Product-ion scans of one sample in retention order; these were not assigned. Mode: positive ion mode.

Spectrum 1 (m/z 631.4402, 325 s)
m/z 631.440 : 100 / 629.532 : 2 / 629.443 : 15 / 628.887 : 2 / 628.439 : 10 / 627.438 : 4 / 611.488 : 2 / 335.220 : 5 / 175.128 : 3 / 133.085 : 2

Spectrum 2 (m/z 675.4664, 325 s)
m/z 675.468 : 94 / 673.449 : 32 / 672.475 : 19 / 672.433 : 19 / 672.378 : 7 / 671.497 : 6 / 366.138 : 29 / 365.136 : 100 / 337.104 : 53 / 117.087 : 11

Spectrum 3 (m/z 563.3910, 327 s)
m/z 563.393 : 100 / 561.380 : 30 / 298.137 : 62 / 267.155 : 32 / 266.150 : 33 / 251.125 : 35 / 249.145 : 33 / 208.135 : 26 / 207.134 : 97 / 207.097 : 37

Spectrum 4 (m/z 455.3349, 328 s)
m/z 455.335 : 100 / 453.334 : 17 / 452.324 : 2 / 439.352 : 2 / 438.344 : 3 / 437.342 : 9 / 435.322 : 1 / 407.331 : 1 / 293.208 : 1 / 191.181 : 1

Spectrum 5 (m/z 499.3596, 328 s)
m/z 499.360 : 100 / 497.365 : 9 / 497.277 : 19 / 496.355 : 3 / 481.348 : 1 / 479.351 : 1 / 279.232 : 2 / 227.128 : 2 / 165.126 : 1 / 151.105 : 1

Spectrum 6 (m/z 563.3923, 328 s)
m/z 563.392 : 63 / 560.423 : 63 / 298.139 : 32 / 267.155 : 38 / 251.123 : 24 / 249.142 : 24 / 208.135 : 20 / 207.132 : 100 / 165.085 : 27 / 124.044 : 20

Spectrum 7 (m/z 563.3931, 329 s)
m/z 563.390 : 76 / 560.421 : 41 / 298.138 : 41 / 267.156 : 41 / 266.143 : 20 / 251.123 : 32 / 249.141 : 22 / 207.133 : 100 / 207.098 : 25 / 165.087 : 20

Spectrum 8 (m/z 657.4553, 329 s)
m/z 657.455 : 100 / 655.927 : 2 / 655.436 : 4 / 654.683 : 2 / 654.505 : 1 / 653.919 : 1 / 375.176 : 1 / 339.248 : 1 / 311.201 : 1 / 90.055 : 1

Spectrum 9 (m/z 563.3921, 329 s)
m/z 563.390 : 50 / 560.424 : 17 / 298.136 : 21 / 267.155 : 29 / 266.148 : 17 / 251.124 : 28 / 249.143 : 17 / 208.140 : 16 / 207.134 : 100 / 207.096 : 29

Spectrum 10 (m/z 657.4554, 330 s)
m/z 657.453 : 100 / 655.438 : 9 / 654.512 : 6 / 629.965 : 2 / 350.726 : 2 / 340.114 : 4 / 297.244 : 3 / 221.132 : 2 / 133.080 : 3 / 89.053 : 3

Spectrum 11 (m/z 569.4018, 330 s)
m/z 569.402 : 100 / 567.436 : 1 / 567.388 : 5 / 567.326 : 1 / 567.282 : 1 / 566.416 : 1 / 566.372 : 1 / 284.295 : 1 / 266.259 : 2 / 89.055 : 1

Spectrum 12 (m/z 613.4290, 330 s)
m/z 613.429 : 100 / 611.901 : 3 / 611.397 : 11 / 610.442 : 4 / 610.412 : 3 / 610.352 : 2 / 593.473 : 2 / 279.240 : 2 / 242.149 : 2 / 232.129 : 2

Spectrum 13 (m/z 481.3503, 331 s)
m/z 481.350 : 100 / 479.339 : 3 / 478.357 : 4 / 464.376 : 3 / 463.310 : 1 / 461.363 : 1 / 447.381 : 1 / 353.343 : 1 / 206.093 : 1 / 125.093 : 2

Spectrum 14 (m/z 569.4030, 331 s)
m/z 569.402 : 100 / 567.400 : 7 / 567.367 : 4 / 567.302 : 3 / 355.311 : 3 / 284.292 : 2 / 279.229 : 3 / 275.201 : 2 / 207.132 : 3 / 151.110 : 3

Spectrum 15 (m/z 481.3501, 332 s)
m/z 481.351 : 100 / 479.368 : 3 / 479.333 : 2 / 478.357 : 6 / 465.385 : 1 / 464.375 : 3 / 463.386 : 1 / 461.364 : 1 / 439.344 : 1 / 426.344 : 1

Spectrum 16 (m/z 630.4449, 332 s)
m/z 630.444 : 43 / 628.438 : 39 / 627.440 : 63 / 447.293 : 39 / 425.371 : 37 / 244.166 : 53 / 233.174 : 43 / 215.144 : 55 / 186.124 : 100 / 117.087 : 70

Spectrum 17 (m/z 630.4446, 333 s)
m/z 628.416 : 21 / 627.442 : 36 / 273.187 : 34 / 244.162 : 40 / 233.174 : 27 / 215.143 : 51 / 186.121 : 100 / 175.127 : 22 / 157.099 : 57 / 117.087 : 64

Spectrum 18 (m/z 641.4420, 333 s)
m/z 641.448 : 100 / 639.454 : 9 / 639.388 : 4 / 638.929 : 3 / 638.505 : 7 / 638.417 : 4 / 337.104 : 3 / 277.107 : 9 / 233.170 : 3 / 117.087 : 5

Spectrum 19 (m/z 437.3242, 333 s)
m/z 437.328 : 100 / 435.334 : 20 / 423.324 : 16 / 421.345 : 24 / 419.327 : 9 / 249.171 : 8 / 217.200 : 10 / 203.173 : 8 / 123.115 : 11 / 95.082 : 9

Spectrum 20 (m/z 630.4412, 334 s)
m/z 628.434 : 40 / 627.443 : 83 / 621.405 : 42 / 447.284 : 58 / 244.162 : 52 / 215.144 : 92 / 186.124 : 100 / 185.113 : 65 / 157.102 : 50 / 117.087 : 95

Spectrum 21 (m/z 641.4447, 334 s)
m/z 641.453 : 100 / 639.900 : 3 / 639.499 : 4 / 639.417 : 5 / 638.503 : 5 / 638.437 : 9 / 423.357 : 4 / 387.241 : 5 / 325.186 : 6 / 309.227 : 3

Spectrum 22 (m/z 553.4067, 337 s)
m/z 553.407 : 100 / 551.627 : 13 / 551.402 : 4 / 551.325 : 5 / 550.633 : 28 / 550.337 : 3 / 485.361 : 3 / 477.249 : 5 / 217.105 : 3 / 207.134 : 4

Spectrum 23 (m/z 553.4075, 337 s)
m/z 553.407 : 100 / 551.626 : 8 / 551.433 : 3 / 551.396 : 7 / 551.353 : 6 / 551.319 : 5 / 550.631 : 28 / 550.369 : 3 / 343.231 : 2 / 251.127 : 3

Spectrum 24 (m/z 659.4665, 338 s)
m/z 657.486 : 100 / 656.476 : 32 / 447.289 : 18 / 305.156 : 23 / 244.165 : 26 / 233.174 : 29 / 215.140 : 20 / 186.120 : 33 / 175.131 : 23 / 117.086 : 39

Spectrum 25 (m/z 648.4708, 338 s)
m/z 338.109 : 12 / 337.104 : 100 / 233.174 : 11 / 204.152 : 7 / 175.129 : 11 / 137.101 : 7 / 117.086 : 14 / 115.069 : 6 / 108.081 : 8 / 99.076 : 5

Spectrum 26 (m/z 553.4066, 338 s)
m/z 553.407 : 100 / 551.632 : 22 / 551.387 : 6 / 551.332 : 5 / 550.630 : 35 / 550.368 : 4 / 477.249 : 5 / 477.221 : 5 / 375.196 : 3 / 157.104 : 3

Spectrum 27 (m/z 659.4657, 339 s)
m/z 657.492 : 100 / 656.478 : 22 / 409.265 : 21 / 302.205 : 22 / 244.164 : 52 / 233.175 : 30 / 186.119 : 42 / 175.130 : 39 / 157.099 : 21 / 117.087 : 49

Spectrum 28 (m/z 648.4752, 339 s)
m/z 645.470 : 9 / 338.108 : 16 / 337.103 : 100 / 233.173 : 20 / 195.145 : 9 / 175.130 : 22 / 166.126 : 9 / 137.103 : 9 / 117.087 : 21 / 108.080 : 7

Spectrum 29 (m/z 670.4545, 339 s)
m/z 670.454 : 100 / 668.513 : 13 / 668.396 : 5 / 668.125 : 23 / 667.798 : 15 / 667.512 : 17 / 667.455 : 8 / 667.387 : 7 / 215.141 : 4 / 117.088 : 5

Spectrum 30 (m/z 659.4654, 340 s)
m/z 657.494 : 100 / 447.296 : 32 / 383.206 : 26 / 273.187 : 26 / 244.167 : 37 / 215.141 : 31 / 186.123 : 59 / 175.128 : 45 / 117.085 : 30 / 81.024 : 26

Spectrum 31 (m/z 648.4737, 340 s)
m/z 645.483 : 7 / 338.109 : 20 / 337.104 : 100 / 233.173 : 20 / 175.129 : 20 / 166.124 : 12 / 137.102 : 11 / 117.086 : 30 / 108.080 : 12 / 87.038 : 6

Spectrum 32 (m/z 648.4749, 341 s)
m/z 338.106 : 12 / 337.106 : 100 / 233.172 : 27 / 175.130 : 25 / 166.124 : 10 / 137.104 : 17 / 117.086 : 23 / 115.069 : 13 / 108.081 : 22 / 99.074 : 11

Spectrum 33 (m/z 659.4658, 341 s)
m/z 657.492 : 100 / 447.293 : 22 / 389.253 : 16 / 273.188 : 20 / 244.166 : 25 / 215.145 : 21 / 186.121 : 49 / 175.132 : 18 / 117.087 : 33 / 115.070 : 17

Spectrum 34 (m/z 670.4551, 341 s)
m/z 670.456 : 100 / 668.512 : 13 / 668.454 : 13 / 668.122 : 18 / 667.789 : 16 / 667.522 : 16 / 667.459 : 27 / 667.381 : 4 / 244.165 : 6 / 175.133 : 5

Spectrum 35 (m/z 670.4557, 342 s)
m/z 670.457 : 100 / 668.925 : 5 / 668.517 : 19 / 668.463 : 18 / 668.127 : 13 / 667.784 : 14 / 667.508 : 26 / 667.451 : 29 / 365.138 : 5 / 215.142 : 9

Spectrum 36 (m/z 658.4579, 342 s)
m/z 656.453 : 52 / 655.439 : 100 / 389.249 : 45 / 244.162 : 53 / 215.146 : 45 / 214.137 : 58 / 185.114 : 94 / 157.101 : 68 / 117.087 : 100 / 115.070 : 61

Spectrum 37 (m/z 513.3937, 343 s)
m/z 513.399 : 54 / 511.394 : 100 / 510.381 : 15 / 497.384 : 12 / 453.379 : 22 / 263.203 : 14 / 249.189 : 12 / 203.179 : 19 / 189.164 : 13 / 153.125 : 12

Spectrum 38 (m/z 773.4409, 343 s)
m/z 771.580 : 4 / 771.503 : 5 / 770.545 : 4 / 769.572 : 4 / 769.539 : 4 / 461.330 : 5 / 460.329 : 29 / 459.323 : 100 / 338.109 : 5 / 337.104 : 22

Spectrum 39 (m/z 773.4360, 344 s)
m/z 771.564 : 4 / 771.523 : 4 / 770.544 : 5 / 769.572 : 7 / 769.515 : 4 / 460.325 : 33 / 459.322 : 100 / 337.104 : 23 / 273.187 : 3 / 166.124 : 4

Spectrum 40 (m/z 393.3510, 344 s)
m/z 393.354 : 100 / 377.319 : 25 / 309.256 : 22 / 255.214 : 26 / 161.128 : 20 / 159.113 : 38 / 147.114 : 24 / 145.100 : 23 / 133.097 : 36 / 83.082 : 44

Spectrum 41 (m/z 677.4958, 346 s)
m/z 677.496 : 14 / 675.452 : 14 / 366.138 : 21 / 365.136 : 100 / 337.103 : 55 / 233.172 : 27 / 204.150 : 16 / 175.131 : 27 / 117.086 : 29 / 108.080 : 15

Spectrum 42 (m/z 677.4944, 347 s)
m/z 365.135 : 100 / 337.103 : 54 / 233.173 : 51 / 204.154 : 23 / 175.130 : 48 / 166.125 : 29 / 157.118 : 18 / 137.102 : 25 / 117.086 : 40 / 108.080 : 29

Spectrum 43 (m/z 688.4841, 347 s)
m/z 685.525 : 36 / 685.461 : 50 / 621.414 : 28 / 505.338 : 37 / 389.250 : 37 / 244.164 : 76 / 215.146 : 70 / 186.121 : 100 / 157.101 : 57 / 117.087 : 56

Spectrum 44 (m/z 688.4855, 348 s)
m/z 447.295 : 42 / 389.251 : 34 / 273.187 : 45 / 244.167 : 38 / 215.142 : 53 / 186.122 : 64 / 185.114 : 35 / 175.129 : 39 / 117.085 : 100 / 115.071 : 36

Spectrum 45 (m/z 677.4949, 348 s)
m/z 366.139 : 22 / 365.135 : 100 / 337.103 : 48 / 291.215 : 17 / 233.172 : 27 / 204.152 : 19 / 175.130 : 55 / 137.103 : 26 / 117.086 : 26 / 108.081 : 19

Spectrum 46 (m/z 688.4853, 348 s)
m/z 447.292 : 46 / 389.254 : 54 / 273.184 : 43 / 244.159 : 52 / 215.144 : 100 / 186.122 : 74 / 185.111 : 64 / 175.128 : 40 / 157.099 : 47 / 117.086 : 82

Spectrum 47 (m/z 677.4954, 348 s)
m/z 366.138 : 16 / 365.134 : 100 / 337.104 : 45 / 233.172 : 25 / 204.148 : 12 / 175.130 : 29 / 166.125 : 12 / 137.102 : 18 / 117.086 : 18 / 108.081 : 23

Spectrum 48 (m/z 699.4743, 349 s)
m/z 699.478 : 100 / 697.518 : 7 / 696.993 : 3 / 696.550 : 7 / 696.504 : 8 / 695.512 : 4 / 273.696 : 5 / 244.169 : 7 / 186.120 : 4 / 159.142 : 5

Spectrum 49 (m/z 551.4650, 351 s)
m/z 549.379 : 34 / 548.412 : 25 / 296.228 : 38 / 295.224 : 100 / 277.215 : 96 / 259.200 : 22 / 239.237 : 52 / 195.135 : 26 / 173.116 : 20 / 155.104 : 24

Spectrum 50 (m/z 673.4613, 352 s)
m/z 671.502 : 89 / 671.478 : 100 / 671.424 : 33 / 365.139 : 20 / 258.163 : 37 / 229.140 : 25 / 203.126 : 23 / 200.118 : 42 / 157.121 : 23 / 117.087 : 34

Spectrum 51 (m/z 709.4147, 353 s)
m/z 709.412 : 100 / 707.470 : 19 / 707.397 : 48 / 366.136 : 32 / 365.137 : 60 / 337.113 : 11 / 291.216 : 12 / 175.131 : 23 / 117.085 : 34 / 108.078 : 11

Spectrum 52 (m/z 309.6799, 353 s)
m/z 289.150 : 36 / 287.100 : 31 / 285.186 : 27 / 273.222 : 100 / 258.868 : 39 / 218.868 : 36 / 173.968 : 35 / 171.976 : 49 / 139.983 : 81 / 135.081 : 61

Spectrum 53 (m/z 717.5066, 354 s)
m/z 715.531 : 74 / 563.375 : 45 / 389.252 : 44 / 273.187 : 54 / 244.163 : 58 / 233.173 : 40 / 186.122 : 100 / 175.130 : 63 / 117.086 : 73 / 99.075 : 40

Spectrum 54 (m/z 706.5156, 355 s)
m/z 702.951 : 55 / 365.133 : 93 / 337.101 : 59 / 291.212 : 36 / 233.173 : 68 / 204.150 : 46 / 175.131 : 78 / 137.102 : 49 / 117.086 : 100 / 108.081 : 43

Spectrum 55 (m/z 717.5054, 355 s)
m/z 715.536 : 63 / 715.493 : 42 / 273.186 : 64 / 244.164 : 66 / 233.173 : 48 / 215.144 : 74 / 186.122 : 100 / 175.130 : 93 / 157.100 : 64 / 117.084 : 69

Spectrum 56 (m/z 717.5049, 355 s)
m/z 715.528 : 46 / 621.417 : 32 / 447.293 : 43 / 389.252 : 30 / 302.208 : 30 / 273.190 : 52 / 244.163 : 36 / 215.142 : 46 / 186.121 : 100 / 117.087 : 40

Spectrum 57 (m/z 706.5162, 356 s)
m/z 702.953 : 49 / 365.135 : 90 / 262.194 : 46 / 233.172 : 99 / 204.153 : 73 / 175.130 : 100 / 166.124 : 75 / 137.102 : 45 / 117.086 : 80 / 108.080 : 60

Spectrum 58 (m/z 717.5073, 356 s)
m/z 715.538 : 56 / 505.333 : 41 / 273.188 : 64 / 244.164 : 64 / 215.145 : 55 / 186.122 : 100 / 175.131 : 63 / 117.086 : 88 / 115.069 : 49 / 99.075 : 40

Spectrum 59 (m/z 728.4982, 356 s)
m/z 728.496 : 100 / 726.017 : 5 / 725.559 : 9 / 724.972 : 5 / 447.287 : 5 / 233.174 : 6 / 215.144 : 4 / 175.126 : 6 / 117.086 : 6 / 108.080 : 7

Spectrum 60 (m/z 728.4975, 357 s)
m/z 728.499 : 100 / 726.519 : 5 / 726.013 : 6 / 725.551 : 8 / 621.419 : 5 / 447.291 : 5 / 233.179 : 8 / 175.130 : 13 / 137.102 : 6 / 117.086 : 5

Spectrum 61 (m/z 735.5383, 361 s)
m/z 733.539 : 55 / 496.330 : 35 / 338.110 : 32 / 337.105 : 100 / 291.217 : 38 / 233.172 : 63 / 204.151 : 31 / 175.129 : 70 / 117.087 : 85 / 108.081 : 35

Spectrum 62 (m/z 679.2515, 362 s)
m/z 677.469 : 6 / 677.127 : 3 / 366.138 : 24 / 365.135 : 100 / 338.111 : 8 / 337.103 : 31 / 117.084 : 4

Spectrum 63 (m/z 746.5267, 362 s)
m/z 744.846 : 100 / 505.332 : 43 / 273.183 : 62 / 244.164 : 56 / 233.173 : 44 / 215.142 : 65 / 186.123 : 72 / 175.129 : 40 / 159.134 : 33 / 117.087 : 75

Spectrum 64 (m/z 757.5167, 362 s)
m/z 757.517 : 100 / 755.589 : 11 / 755.547 : 8 / 755.490 : 7 / 755.041 : 7 / 754.555 : 4 / 186.120 : 3 / 175.128 : 4 / 137.103 : 3 / 117.085 : 5

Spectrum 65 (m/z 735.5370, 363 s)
m/z 291.215 : 44 / 262.193 : 74 / 233.173 : 100 / 204.153 : 66 / 175.130 : 90 / 166.124 : 72 / 157.119 : 35 / 137.103 : 53 / 117.087 : 71 / 108.081 : 42

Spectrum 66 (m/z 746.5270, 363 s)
m/z 744.841 : 86 / 563.371 : 57 / 447.294 : 72 / 273.186 : 72 / 244.163 : 91 / 215.143 : 100 / 186.121 : 89 / 175.130 : 66 / 157.116 : 55 / 117.086 : 82

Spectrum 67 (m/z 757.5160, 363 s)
m/z 757.519 : 100 / 755.597 : 12 / 755.546 : 9 / 755.031 : 5 / 754.532 : 3 / 754.487 : 4 / 445.229 : 3 / 233.173 : 7 / 175.130 : 5 / 117.087 : 7

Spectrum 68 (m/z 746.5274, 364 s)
m/z 744.840 : 43 / 505.336 : 47 / 273.187 : 74 / 244.163 : 65 / 233.172 : 53 / 215.143 : 76 / 186.120 : 76 / 175.129 : 43 / 157.098 : 46 / 117.086 : 100

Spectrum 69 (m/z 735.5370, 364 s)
m/z 291.214 : 36 / 262.193 : 32 / 233.172 : 82 / 204.152 : 56 / 175.130 : 100 / 166.126 : 45 / 137.101 : 37 / 117.086 : 80 / 108.080 : 43 / 99.075 : 28

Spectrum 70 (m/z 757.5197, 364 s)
m/z 757.516 : 100 / 756.009 : 3 / 755.598 : 9 / 755.543 : 6 / 755.042 : 3 / 753.544 : 3 / 505.342 : 3 / 337.106 : 3 / 117.085 : 6 / 115.070 : 3

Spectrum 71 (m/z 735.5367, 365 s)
m/z 262.196 : 47 / 233.173 : 100 / 204.151 : 56 / 175.130 : 92 / 166.124 : 33 / 157.119 : 40 / 137.102 : 59 / 117.085 : 95 / 108.080 : 77 / 99.075 : 41

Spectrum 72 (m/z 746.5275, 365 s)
m/z 744.839 : 81 / 563.378 : 86 / 302.208 : 58 / 273.184 : 61 / 244.165 : 62 / 215.144 : 100 / 214.133 : 58 / 186.123 : 94 / 175.130 : 75 / 117.086 : 61

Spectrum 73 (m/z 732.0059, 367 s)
m/z 262.195 : 41 / 233.172 : 73 / 175.131 : 100 / 166.125 : 57 / 157.117 : 56 / 137.102 : 80 / 117.085 : 65 / 108.081 : 76 / 99.076 : 56 / 87.038 : 44

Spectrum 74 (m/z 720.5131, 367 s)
m/z 349.260 : 15 / 291.214 : 21 / 233.172 : 41 / 175.130 : 40 / 166.126 : 23 / 159.136 : 15 / 137.102 : 23 / 117.086 : 100 / 115.070 : 27 / 87.038 : 30

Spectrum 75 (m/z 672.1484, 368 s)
m/z 424.362 : 37 / 233.174 : 32 / 217.176 : 28 / 215.146 : 38 / 177.122 : 23 / 175.131 : 35 / 166.121 : 27 / 157.119 : 28 / 117.087 : 100 / 99.075 : 31

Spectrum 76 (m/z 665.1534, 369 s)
m/z 663.484 : 38 / 423.359 : 70 / 407.299 : 38 / 233.173 : 95 / 175.131 : 78 / 166.119 : 37 / 137.103 : 61 / 117.087 : 100 / 115.073 : 43 / 108.082 : 80

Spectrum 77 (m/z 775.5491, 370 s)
m/z 621.422 : 40 / 505.330 : 51 / 337.104 : 59 / 302.209 : 41 / 244.165 : 100 / 233.172 : 40 / 215.143 : 71 / 186.122 : 75 / 175.129 : 41 / 117.084 : 42

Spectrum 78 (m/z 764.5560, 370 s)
m/z 291.214 : 40 / 233.172 : 85 / 204.154 : 34 / 195.144 : 29 / 175.129 : 97 / 166.126 : 43 / 137.102 : 36 / 117.087 : 100 / 115.071 : 54 / 87.038 : 36

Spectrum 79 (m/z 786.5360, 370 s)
m/z 786.540 : 100 / 784.878 : 5 / 784.583 : 13 / 784.539 : 13 / 784.207 : 12 / 783.871 : 27 / 783.583 : 20 / 389.272 : 4 / 365.139 : 8 / 81.026 : 5

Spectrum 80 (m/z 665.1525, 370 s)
m/z 663.525 : 48 / 663.462 : 31 / 233.175 : 39 / 176.134 : 46 / 175.130 : 100 / 166.123 : 42 / 159.132 : 35 / 117.086 : 96 / 115.070 : 29 / 108.079 : 82

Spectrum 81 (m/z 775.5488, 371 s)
m/z 447.295 : 50 / 337.104 : 40 / 302.205 : 57 / 273.184 : 47 / 244.165 : 88 / 215.141 : 100 / 186.120 : 82 / 157.099 : 41 / 117.085 : 56 / 101.092 : 53

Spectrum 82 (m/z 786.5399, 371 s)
m/z 786.540 : 100 / 784.567 : 12 / 784.205 : 7 / 784.066 : 4 / 783.871 : 17 / 783.597 : 10 / 783.544 : 11 / 365.135 : 4 / 117.086 : 8 / 99.075 : 5

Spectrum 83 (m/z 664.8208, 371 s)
m/z 647.465 : 19 / 233.173 : 79 / 195.148 : 23 / 175.128 : 60 / 166.126 : 34 / 137.104 : 68 / 117.086 : 100 / 115.071 : 21 / 108.080 : 66 / 99.075 : 23

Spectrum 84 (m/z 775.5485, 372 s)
m/z 563.375 : 57 / 505.333 : 61 / 447.290 : 67 / 302.207 : 60 / 273.185 : 89 / 244.166 : 98 / 215.143 : 97 / 186.122 : 100 / 175.130 : 60 / 117.085 : 74

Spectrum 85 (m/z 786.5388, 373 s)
m/z 786.539 : 100 / 784.596 : 6 / 784.555 : 6 / 784.207 : 4 / 784.066 : 4 / 783.867 : 7 / 783.583 : 5 / 365.135 : 3 / 233.176 : 2 / 175.132 : 2

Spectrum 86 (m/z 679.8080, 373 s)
m/z 496.326 : 4 / 438.287 : 6 / 367.141 : 5 / 366.138 : 25 / 365.135 : 100 / 351.729 : 4 / 338.106 : 10 / 337.103 : 44 / 248.163 : 4 / 247.830 : 4

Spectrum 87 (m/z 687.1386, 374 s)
m/z 687.135 : 100 / 685.529 : 15 / 685.469 : 11 / 683.545 : 17 / 409.261 : 12 / 283.270 : 12 / 175.128 : 17 / 117.086 : 11 / 108.078 : 16 / 101.093 : 10

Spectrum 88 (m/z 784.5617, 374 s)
m/z 784.554 : 32 / 782.619 : 60 / 781.613 : 100 / 775.557 : 19 / 505.363 : 16 / 389.244 : 21 / 365.136 : 18 / 175.131 : 31 / 157.121 : 16 / 117.088 : 20

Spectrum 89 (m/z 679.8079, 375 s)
m/z 467.322 : 3 / 438.290 : 4 / 367.139 : 4 / 366.138 : 23 / 365.135 : 100 / 338.106 : 7 / 337.104 : 41 / 267.178 : 3

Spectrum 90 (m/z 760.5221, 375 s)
m/z 233.174 : 51 / 195.147 : 26 / 175.130 : 100 / 157.124 : 27 / 137.103 : 56 / 117.085 : 70 / 108.082 : 48 / 101.090 : 28 / 99.077 : 38 / 87.038 : 27

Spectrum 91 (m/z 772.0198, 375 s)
m/z 772.013 : 85 / 505.335 : 29 / 389.250 : 41 / 273.186 : 37 / 244.163 : 58 / 233.171 : 32 / 215.144 : 100 / 186.120 : 70 / 175.129 : 59 / 117.085 : 38

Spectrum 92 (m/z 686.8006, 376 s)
m/z 686.800 : 100 / 684.566 : 11 / 683.541 : 23 / 683.496 : 15 / 283.261 : 14 / 233.173 : 10 / 215.141 : 8 / 203.102 : 8 / 175.129 : 22 / 117.087 : 29

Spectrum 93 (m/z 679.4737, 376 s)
m/z 621.422 : 4 / 505.341 : 3 / 409.262 : 4 / 380.236 : 4 / 366.140 : 21 / 365.135 : 100 / 351.225 : 3 / 338.108 : 10 / 337.104 : 46 / 117.086 : 6

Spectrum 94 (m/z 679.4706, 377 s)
m/z 525.346 : 6 / 496.327 : 4 / 366.140 : 24 / 365.136 : 100 / 338.108 : 14 / 337.103 : 53 / 267.176 : 7 / 248.164 : 7 / 215.146 : 4 / 117.086 : 5

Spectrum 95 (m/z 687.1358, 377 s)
m/z 687.135 : 100 / 685.440 : 21 / 684.475 : 12 / 283.260 : 8 / 233.174 : 13 / 186.121 : 11 / 175.130 : 17 / 166.127 : 12 / 158.124 : 9 / 117.085 : 25

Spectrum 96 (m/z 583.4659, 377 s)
m/z 583.459 : 100 / 581.463 : 11 / 558.016 : 8 / 396.375 : 23 / 395.367 : 65 / 337.124 : 9 / 299.259 : 8 / 177.109 : 10 / 159.108 : 9 / 124.993 : 7

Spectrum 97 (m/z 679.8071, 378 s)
m/z 438.288 : 6 / 367.140 : 6 / 366.139 : 17 / 365.136 : 100 / 338.107 : 8 / 337.104 : 50 / 267.172 : 5 / 186.120 : 6 / 175.128 : 5 / 117.086 : 4

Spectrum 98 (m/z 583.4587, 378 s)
m/z 583.455 : 100 / 558.033 : 12 / 425.381 : 14 / 396.367 : 11 / 395.369 : 37 / 277.226 : 9 / 247.243 : 9 / 233.106 : 11 / 175.123 : 9 / 159.121 : 12

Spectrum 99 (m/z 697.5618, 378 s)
m/z 697.554 : 100 / 695.548 : 30 / 695.460 : 5 / 694.533 : 7 / 694.489 : 7 / 670.759 : 4 / 397.298 : 5 / 306.208 : 4 / 177.108 : 5 / 117.088 : 14

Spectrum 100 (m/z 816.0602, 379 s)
m/z 816.063 : 100 / 814.003 : 4 / 813.638 : 18 / 813.530 : 5 / 811.585 : 5 / 653.571 : 7 / 337.103 : 8 / 309.281 : 5 / 233.173 : 6 / 117.085 : 5

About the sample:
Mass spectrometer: maXis
Study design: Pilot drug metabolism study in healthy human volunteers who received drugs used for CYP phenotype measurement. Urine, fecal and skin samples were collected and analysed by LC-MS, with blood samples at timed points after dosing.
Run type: blank
Project: DrugMetabolism
